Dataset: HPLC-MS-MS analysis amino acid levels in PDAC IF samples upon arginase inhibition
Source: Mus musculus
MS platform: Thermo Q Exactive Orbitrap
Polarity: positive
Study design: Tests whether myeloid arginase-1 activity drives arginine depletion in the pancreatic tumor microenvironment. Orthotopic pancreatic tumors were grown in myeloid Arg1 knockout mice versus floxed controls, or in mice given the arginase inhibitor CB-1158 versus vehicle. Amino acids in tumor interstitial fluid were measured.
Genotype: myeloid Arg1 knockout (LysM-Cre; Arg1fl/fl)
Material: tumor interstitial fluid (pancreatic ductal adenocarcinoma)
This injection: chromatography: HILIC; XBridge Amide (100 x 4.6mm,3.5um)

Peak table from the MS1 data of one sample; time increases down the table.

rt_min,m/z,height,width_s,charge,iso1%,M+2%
6.62,89.0686,3.5e4,20,-,-,-
6.62,288.0611,3.3e4,6,-,-,-
6.62,125.1072,3.0e4,24,-,-,-
6.64,203.0623,7.1e5,11,1,9,14
6.64,132.9871,4.3e5,16,-,-,-
6.64,109.5316,3.7e5,9,-,-,-
6.64,119.0345,3.1e5,9,-,-,-
6.64,121.0719,2.7e5,10,-,-,-
6.64,170.1287,2.6e5,33,-,-,-
6.64,110.0292,2.0e5,9,-,-,-
6.64,60.0640,1.8e5,14,-,-,-
6.64,132.0500,1.5e5,9,-,-,-
6.64,122.5537,1.4e5,9,-,-,-
6.64,140.0454,1.2e5,9,-,-,-
6.64,195.1490,1.2e5,9,-,-,-
6.64,255.0277,1.1e5,10,-,-,-
6.64,279.0721,9.8e4,9,-,-,-
6.64,111.0456,9.1e4,9,-,-,-
6.64,91.0233,9.1e4,7,-,-,-
6.64,141.5529,9.0e4,10,-,-,-
6.64,312.9741,8.7e4,9,-,-,-
6.64,200.0441,8.5e4,10,-,-,-
6.64,239.0501,8.3e4,14,-,-,-
6.64,293.9682,8.0e4,9,-,-,-
6.64,238.0189,7.7e4,14,-,-,-
6.64,98.9954,7.3e4,10,-,-,-
6.64,251.1023,7.2e4,10,-,-,-
6.64,263.0947,5.8e4,11,-,-,-
6.64,120.5420,5.7e4,9,-,-,-
6.64,140.0130,5.7e4,10,-,-,-
6.64,78.0662,5.4e4,12,-,-,-
6.64,231.0672,5.3e4,6,-,-,-
6.64,60.0577,5.1e4,16,-,-,-
6.64,217.1044,4.7e4,34,-,-,-
6.64,97.9913,4.6e4,29,-,-,-
6.64,393.1516,4.1e4,9,-,-,-
6.64,290.9064,4.0e4,7,-,-,-
6.64,188.8255,3.9e4,20,-,-,-
6.64,113.0508,3.6e4,6,-,-,-
6.64,297.0000,3.6e4,9,-,-,-
